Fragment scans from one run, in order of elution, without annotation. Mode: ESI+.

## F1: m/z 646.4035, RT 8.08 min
msms <- data.frame(masses = c(646.4033, 644.4621, 643.4650, 177.0940, 133.0861, 643.3903, 369.2139, 526.3901, 117.0903, 199.0970, 644.0128, 144.0793),
  heights = c(100, 4, 3, 3, 3, 3, 2, 2, 2, 2, 2, 2))

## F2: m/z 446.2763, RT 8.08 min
msms <- data.frame(masses = c(446.2771, 443.3510, 165.0934, 444.3578, 399.2738, 368.3479, 311.2962),
  heights = c(100, 37, 12, 7, 4, 4, 4))

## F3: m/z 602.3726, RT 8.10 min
msms <- data.frame(masses = c(602.3699, 337.2047, 325.2104, 89.0605, 599.3730, 177.0955, 485.3642, 133.0851, 319.1909, 600.3664, 277.2202),
  heights = c(100, 6, 4, 2, 2, 2, 2, 2, 2, 1, 1))

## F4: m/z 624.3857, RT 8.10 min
msms <- data.frame(masses = c(622.0286, 540.0062, 624.3848, 558.0168, 477.9902, 393.9705, 455.9857),
  heights = c(100, 11, 4, 4, 4, 3, 2))

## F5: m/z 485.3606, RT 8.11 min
msms <- data.frame(masses = c(485.3605, 483.3712),
  heights = c(100, 5))

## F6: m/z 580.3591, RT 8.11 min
msms <- data.frame(masses = c(580.3577, 89.0603, 133.0851, 577.3557, 177.1119, 199.0912, 578.3265, 423.2938, 121.0627, 239.1136),
  heights = c(100, 4, 3, 3, 2, 2, 2, 1, 1, 1))

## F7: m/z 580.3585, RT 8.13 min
msms <- data.frame(masses = c(580.3574, 460.2597, 577.3495),
  heights = c(100, 3, 2))

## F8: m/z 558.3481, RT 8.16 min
msms <- data.frame(masses = c(558.3458, 81.0700),
  heights = c(100, 4))

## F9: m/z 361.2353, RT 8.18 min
msms <- data.frame(masses = c(361.2354, 95.0867),
  heights = c(100, 8))

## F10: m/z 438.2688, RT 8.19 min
msms <- data.frame(masses = c(391.3138, 294.2246, 392.3209, 349.2670, 335.2516, 360.2317, 420.2565, 438.2701, 378.2456, 278.1946, 332.2370, 295.2302, 379.2500, 161.1365, 361.2375, 296.2328, 195.1186, 145.0999),
  heights = c(100, 36, 28, 25, 17, 16, 16, 16, 13, 13, 12, 11, 10, 9, 9, 8, 8, 8))

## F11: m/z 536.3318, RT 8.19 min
msms <- data.frame(masses = c(536.3327, 120.9650, 391.3163, 164.0080, 497.2766, 476.2528, 182.0234, 534.3623, 419.3041, 331.1706, 311.2124),
  heights = c(100, 41, 27, 23, 22, 16, 14, 13, 13, 12, 11))

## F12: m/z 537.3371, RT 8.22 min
msms <- data.frame(masses = c(537.3379, 535.2717, 391.3126, 535.4003, 311.2183, 120.9650, 497.2775, 164.0116, 392.3213, 479.3588, 279.2291, 194.9926, 329.0913, 282.2784, 283.1882, 534.3761, 420.3145, 441.2069),
  heights = c(100, 81, 33, 12, 8, 8, 7, 6, 5, 5, 5, 4, 4, 3, 3, 3, 3, 3))

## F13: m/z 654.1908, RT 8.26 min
msms <- data.frame(masses = c(594.1701, 595.1737, 596.1711, 597.1721, 494.1548, 496.1533, 654.1924, 522.1488, 521.1379, 598.1821, 495.1603, 539.4033),
  heights = c(100, 43, 37, 12, 11, 6, 4, 4, 3, 3, 3, 2))

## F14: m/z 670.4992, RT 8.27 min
msms <- data.frame(masses = c(670.4999, 539.4048, 540.4086, 600.1595, 668.4103, 668.9136, 443.3489, 541.3913, 89.0581, 377.2375, 667.9000, 612.4417, 667.4059),
  heights = c(100, 24, 18, 11, 7, 7, 5, 4, 3, 2, 2, 2, 2))

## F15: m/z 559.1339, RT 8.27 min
msms <- data.frame(masses = c(559.1315, 301.2088, 223.0625, 357.0686, 224.0681, 225.0452, 356.0715, 557.2494, 299.0659, 302.2188, 355.0699, 287.0063, 268.0030, 185.9924, 301.0600, 73.0474, 209.0297, 285.0109),
  heights = c(100, 17, 9, 8, 8, 8, 8, 7, 7, 7, 7, 7, 7, 6, 5, 5, 5, 5))

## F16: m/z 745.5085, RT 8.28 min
msms <- data.frame(masses = c(745.5094, 310.2868, 309.2815, 311.2936),
  heights = c(100, 2, 1, 1))

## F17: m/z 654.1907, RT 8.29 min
msms <- data.frame(masses = c(594.1711, 596.1702, 595.1726, 309.2809, 597.1694, 494.1537, 310.2815, 496.1523, 495.1574, 654.1924, 523.1450, 522.1475, 434.2572, 521.1382, 598.1807, 311.2835, 377.2446),
  heights = c(100, 53, 43, 24, 18, 12, 6, 5, 4, 4, 3, 3, 2, 2, 2, 2, 2))

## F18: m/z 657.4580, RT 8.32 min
msms <- data.frame(masses = c(657.4575, 596.1687, 594.1708, 595.1721, 377.2426, 597.1715, 494.1551, 327.2272, 496.1494, 655.1821, 523.1491, 495.1622, 378.2501, 522.1460, 521.1395, 538.1809, 310.2815, 535.2714),
  heights = c(100, 28, 24, 18, 11, 7, 5, 4, 2, 2, 2, 2, 2, 1, 1, 1, 1, 1))

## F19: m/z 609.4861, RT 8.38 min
msms <- data.frame(masses = c(327.2289, 328.2332, 309.2792, 607.3927, 329.2347),
  heights = c(100, 24, 7, 6, 4))

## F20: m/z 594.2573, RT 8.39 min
msms <- data.frame(masses = c(535.2725, 536.2770, 594.2562, 537.2810, 577.5383, 507.2771, 578.5402),
  heights = c(100, 47, 23, 11, 4, 3, 2))

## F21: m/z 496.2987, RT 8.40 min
msms <- data.frame(masses = c(496.2971, 493.3180, 494.3210, 437.3426, 438.3448, 386.3852, 140.0688, 494.4011),
  heights = c(100, 31, 19, 6, 5, 2, 2, 2))

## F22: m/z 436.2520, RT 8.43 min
msms <- data.frame(masses = c(436.2501, 377.2711, 378.2658),
  heights = c(100, 19, 4))

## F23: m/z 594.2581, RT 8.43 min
msms <- data.frame(masses = c(535.2726, 536.2770, 594.2565, 537.2800, 577.5432, 507.2811),
  heights = c(100, 47, 24, 10, 5, 3))

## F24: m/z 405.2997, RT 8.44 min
msms <- data.frame(masses = c(360.3260, 339.2225, 321.2109, 133.9734, 294.1352, 361.3235, 107.0887),
  heights = c(100, 66, 48, 21, 19, 19, 18))

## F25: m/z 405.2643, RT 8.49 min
msms <- data.frame(masses = c(405.2626, 166.9834, 223.0228, 360.3279, 161.0158, 321.2200),
  heights = c(100, 13, 11, 3, 3, 3))

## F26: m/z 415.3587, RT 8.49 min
msms <- data.frame(masses = c(151.0769, 191.1090, 152.0818, 123.0831, 205.1243, 178.0942, 273.2231, 192.1122, 177.0925, 145.1031, 97.1025),
  heights = c(100, 22, 11, 5, 5, 4, 4, 3, 3, 3, 3))

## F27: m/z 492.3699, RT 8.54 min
msms <- data.frame(masses = c(492.3717, 292.1904, 421.3316, 293.1949, 112.0386, 369.3424, 148.0232),
  heights = c(100, 35, 12, 11, 3, 3, 3))

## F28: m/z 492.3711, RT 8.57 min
msms <- data.frame(masses = c(492.3692, 292.1910, 421.3330, 293.1966, 422.3329, 490.3531, 171.0664),
  heights = c(100, 85, 12, 11, 7, 7, 5))

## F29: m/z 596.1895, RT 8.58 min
msms <- data.frame(masses = c(596.1899, 568.1956, 494.1576, 550.1807, 496.1656, 570.1927, 569.1983, 567.1461, 552.1815, 495.1598, 569.1458, 467.1404, 551.1882, 553.1803, 497.1674, 534.1552, 466.1304, 581.1866),
  heights = c(100, 20, 12, 12, 9, 9, 8, 7, 7, 5, 5, 4, 4, 4, 3, 3, 3, 3))

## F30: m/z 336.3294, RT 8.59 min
msms <- data.frame(masses = c(336.3285, 238.2175, 109.1024, 95.0887, 81.0708, 126.0919, 98.0601, 154.1238, 182.1563, 224.2034, 81.0352, 210.1913),
  heights = c(100, 10, 8, 7, 6, 5, 5, 5, 4, 4, 4, 4))

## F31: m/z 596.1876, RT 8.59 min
msms <- data.frame(masses = c(596.1877, 568.1990, 494.1562, 570.1870, 569.1975, 550.1805, 567.1495, 467.1249, 552.1829, 508.1427, 494.1219, 553.1863, 594.3721, 495.1633, 569.1561, 498.1703, 496.1604, 497.1552),
  heights = c(100, 15, 10, 8, 8, 7, 7, 6, 5, 4, 4, 4, 4, 4, 4, 4, 3, 3))

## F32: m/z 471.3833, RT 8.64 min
msms <- data.frame(masses = c(471.3819, 458.3144, 90.0575, 270.2101, 194.0309, 251.0469, 469.3322, 363.1888),
  heights = c(100, 18, 4, 3, 1, 1, 1, 1))

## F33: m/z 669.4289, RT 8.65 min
msms <- data.frame(masses = c(669.4246, 667.4066, 357.2805, 667.9096, 429.3743, 254.2164, 147.1123),
  heights = c(100, 5, 4, 3, 3, 3, 2))

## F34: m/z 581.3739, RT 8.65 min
msms <- data.frame(masses = c(581.3714, 397.3754, 285.1253, 159.1020),
  heights = c(100, 7, 2, 2))

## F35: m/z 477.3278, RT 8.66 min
msms <- data.frame(masses = c(458.3130, 459.3161, 194.0290, 460.3164, 461.3048),
  heights = c(100, 30, 11, 9, 3))

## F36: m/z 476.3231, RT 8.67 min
msms <- data.frame(masses = c(458.3138, 459.3170, 194.0294, 460.3197, 473.3809, 195.0365, 473.3264, 427.3194, 474.3859, 307.1100, 251.0489),
  heights = c(100, 28, 15, 10, 4, 3, 3, 2, 2, 2, 2))

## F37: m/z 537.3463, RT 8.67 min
msms <- data.frame(masses = c(537.3427, 535.2770, 282.2814, 142.0251, 128.9597, 184.8918, 95.0886),
  heights = c(100, 15, 5, 3, 3, 3, 2))

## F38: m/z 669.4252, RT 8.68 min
msms <- data.frame(masses = c(669.4279, 667.4278, 667.9125, 357.2828, 133.0860, 526.5148, 320.3018),
  heights = c(100, 8, 6, 4, 3, 2, 2))

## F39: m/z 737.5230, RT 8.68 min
msms <- data.frame(masses = c(737.5268, 133.0885, 734.5135, 117.0935, 240.2701, 735.4473, 175.1432, 379.2555, 734.4491),
  heights = c(100, 6, 4, 4, 4, 3, 3, 3, 3))

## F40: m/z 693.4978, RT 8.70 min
msms <- data.frame(masses = c(693.5004, 268.2757, 690.4338, 226.2567, 690.9361, 133.0890, 136.0779, 690.5388, 689.9175, 357.2785, 691.4219, 355.2588, 240.2711, 121.0640, 233.1919, 181.1272, 590.8794, 691.4911),
  heights = c(100, 14, 13, 9, 8, 6, 5, 4, 4, 3, 3, 3, 3, 3, 3, 3, 3, 3))

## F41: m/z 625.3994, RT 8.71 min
msms <- data.frame(masses = c(622.0355, 623.0385, 540.0121, 625.3991, 558.0219, 477.9948, 455.9938, 475.9978, 393.9740, 331.9587, 541.0168),
  heights = c(100, 24, 13, 10, 4, 4, 4, 3, 3, 2, 2))

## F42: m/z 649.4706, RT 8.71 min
msms <- data.frame(masses = c(649.4719, 646.4083, 646.9037, 268.2773, 226.2555, 647.4053, 585.4268, 254.2162, 233.1865, 547.3472, 592.3991, 277.2227, 269.2814, 133.0880, 546.8482, 90.9803, 539.3481),
  heights = c(100, 19, 17, 10, 6, 5, 3, 2, 2, 2, 2, 2, 2, 2, 2, 2, 2))

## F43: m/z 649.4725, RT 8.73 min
msms <- data.frame(masses = c(649.4716, 646.4083, 646.9119, 647.4080, 268.2815, 226.2586, 233.1941, 547.3373, 647.9178, 277.2224, 121.0629, 133.0883, 234.1994, 246.1353, 373.2733, 585.4100, 147.0845),
  heights = c(100, 19, 15, 12, 9, 7, 4, 4, 4, 4, 3, 3, 3, 3, 3, 3, 2))

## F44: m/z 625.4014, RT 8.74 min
msms <- data.frame(masses = c(622.0353, 623.0389, 625.3984, 540.0129, 477.9959, 558.0206, 475.9986, 393.9735, 455.9937, 541.0193),
  heights = c(100, 25, 12, 11, 4, 4, 3, 3, 3, 2))

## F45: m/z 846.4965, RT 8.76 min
msms <- data.frame(masses = c(846.4954, 233.1920, 844.5216, 844.0219, 801.5095, 843.5726, 277.2148, 175.1026, 802.4716, 191.1100, 814.5008, 165.0975, 815.0210, 758.4952, 713.4493, 811.5551, 812.5552, 321.2402),
  heights = c(100, 7, 7, 5, 3, 3, 2, 2, 2, 2, 2, 2, 2, 1, 1, 1, 1, 1))

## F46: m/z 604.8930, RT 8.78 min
msms <- data.frame(masses = c(604.8921, 602.8802, 602.3796, 547.2825, 603.3897, 601.3826, 502.8130, 503.3132, 298.2413, 601.8807, 548.2788, 478.2879, 460.2334, 133.0867, 503.8189, 461.2339, 177.1107),
  heights = c(100, 18, 17, 12, 6, 6, 6, 6, 4, 4, 3, 3, 3, 3, 2, 2, 2))

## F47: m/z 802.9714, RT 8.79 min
msms <- data.frame(masses = c(802.9721, 233.1963, 277.2216, 800.4922, 757.4804, 799.9957, 770.4886, 713.4570, 758.4854, 801.0013, 669.4221, 770.9893, 451.2341, 121.0667, 89.0616, 165.0933, 407.2132, 133.0864),
  heights = c(100, 4, 4, 4, 3, 3, 2, 1, 1, 1, 1, 1, 1, 1, 1, 1, 1, 1))

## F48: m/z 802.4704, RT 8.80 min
msms <- data.frame(masses = c(802.4696, 799.9902, 233.1918, 800.4949, 277.2210, 757.4806, 133.0881, 165.0931, 713.4544, 770.9888, 147.0830, 758.4847, 770.4918, 451.2375, 234.1944, 121.0670, 669.4229, 537.3493),
  heights = c(100, 4, 4, 3, 3, 3, 2, 2, 2, 2, 1, 1, 1, 1, 1, 1, 1, 1))

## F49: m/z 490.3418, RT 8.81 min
msms <- data.frame(masses = c(472.3307, 473.3346, 208.0465, 474.3318),
  heights = c(100, 34, 11, 8))

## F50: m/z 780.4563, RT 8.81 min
msms <- data.frame(masses = c(780.4562, 233.1933, 277.2199, 757.4820, 777.9774, 777.5381, 778.4777, 713.4567, 758.4863, 778.5369, 133.0879, 669.4298, 121.0674, 748.4722, 748.9705, 407.2092, 147.0827, 357.2852),
  heights = c(100, 6, 5, 4, 4, 4, 3, 2, 2, 2, 2, 2, 1, 1, 1, 1, 1, 1))

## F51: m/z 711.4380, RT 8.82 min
msms <- data.frame(masses = c(367.3229, 368.3263, 711.4384, 694.5854, 695.5894, 369.3315, 255.2146),
  heights = c(100, 25, 19, 7, 3, 3, 2))

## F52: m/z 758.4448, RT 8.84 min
msms <- data.frame(masses = c(758.4442, 233.1932, 277.2197, 713.4547, 755.9639, 756.4644, 165.0937, 669.4256, 147.0837, 714.4620, 407.2091, 121.0673, 625.4033, 89.0626, 726.4570, 726.9578, 149.0981, 451.2350),
  heights = c(100, 5, 4, 3, 3, 2, 2, 1, 1, 1, 1, 1, 1, 1, 1, 1, 1, 1))

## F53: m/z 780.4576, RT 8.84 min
msms <- data.frame(masses = c(780.4584, 233.1936, 277.2213, 757.4810, 778.4847, 777.5408, 777.9775, 306.2944, 713.4509, 264.2715, 778.5380, 147.0828, 758.4835, 748.4795, 121.0674, 437.3464, 748.9741, 777.6259),
  heights = c(100, 5, 4, 4, 3, 3, 3, 3, 3, 2, 2, 2, 2, 2, 2, 2, 2, 2))

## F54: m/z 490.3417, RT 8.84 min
msms <- data.frame(masses = c(472.3315, 473.3344, 208.0450, 474.3321, 490.3384, 209.0511),
  heights = c(100, 36, 11, 10, 4, 3))

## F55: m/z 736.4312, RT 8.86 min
msms <- data.frame(masses = c(736.4319, 233.1930, 713.4574, 277.2204, 669.4276, 734.4525, 714.4600, 733.9574, 625.4016, 121.0667, 553.5085, 670.4333, 89.0618, 704.4488, 147.0833, 704.9481, 133.0881, 407.2141),
  heights = c(100, 4, 4, 3, 2, 2, 2, 2, 2, 1, 1, 1, 1, 1, 1, 1, 1, 1))

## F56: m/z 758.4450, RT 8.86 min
msms <- data.frame(masses = c(758.4447, 233.1928, 713.4510, 277.2194, 755.5563, 756.4708, 726.9550, 726.4539, 669.4308, 755.9655, 756.5637, 549.3152, 754.5522, 147.0826, 714.4529, 625.4033, 451.2351, 133.0894),
  heights = c(100, 4, 3, 3, 3, 3, 2, 2, 2, 2, 1, 1, 1, 1, 1, 1, 1, 1))

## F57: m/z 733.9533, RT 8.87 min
msms <- data.frame(masses = c(552.5076, 233.1941, 570.5159, 713.4566, 277.2202, 553.5112, 280.2677, 262.2564, 733.9524, 669.4244, 714.4554, 534.4981, 298.2802, 704.4506, 133.0895, 147.0833, 704.9510, 272.2628),
  heights = c(100, 55, 46, 43, 40, 36, 36, 26, 25, 24, 18, 18, 18, 17, 14, 14, 13, 13))

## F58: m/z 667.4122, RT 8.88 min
msms <- data.frame(masses = c(667.4122, 524.5132, 525.5127, 277.2207, 312.2971, 240.2695, 526.5253, 164.1467, 233.1950, 607.4127, 355.2661, 664.9509, 133.0900, 665.4511, 282.2982, 165.0956, 294.2864, 241.2784),
  heights = c(100, 39, 17, 7, 6, 5, 5, 4, 4, 4, 4, 4, 3, 3, 3, 3, 3, 2))

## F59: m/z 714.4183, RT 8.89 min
msms <- data.frame(masses = c(714.4189, 233.1935, 669.4291, 277.2210, 711.9398, 625.4031, 682.4341, 147.0827, 670.4322, 121.0672, 712.4374, 682.9387, 451.2381, 234.1985, 407.2121, 581.3705, 89.0619, 165.0946),
  heights = c(100, 4, 4, 2, 2, 2, 2, 2, 2, 1, 1, 1, 1, 1, 1, 1, 1, 1))

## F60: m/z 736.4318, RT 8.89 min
msms <- data.frame(masses = c(736.4320, 233.1942, 553.5098, 713.4580, 277.2200, 669.4265, 552.5099, 280.2672, 734.4547, 571.5190, 733.9553, 281.2696, 714.4561, 704.4476, 670.4352, 704.9551, 262.2607, 268.2798),
  heights = c(100, 5, 4, 4, 3, 3, 2, 2, 2, 2, 2, 2, 2, 2, 2, 2, 2, 2))

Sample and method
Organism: Homo sapiens
Instrument: maXis
Preparation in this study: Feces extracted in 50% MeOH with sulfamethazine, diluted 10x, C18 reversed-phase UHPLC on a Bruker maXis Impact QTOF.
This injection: extract: 50% methanol; treatment: with buffer; clinical group: HIV infection with opioid and methamphetamine addiction; method: C18 RP-UHPLC, Bruker maXis Impact; material: feces
Title: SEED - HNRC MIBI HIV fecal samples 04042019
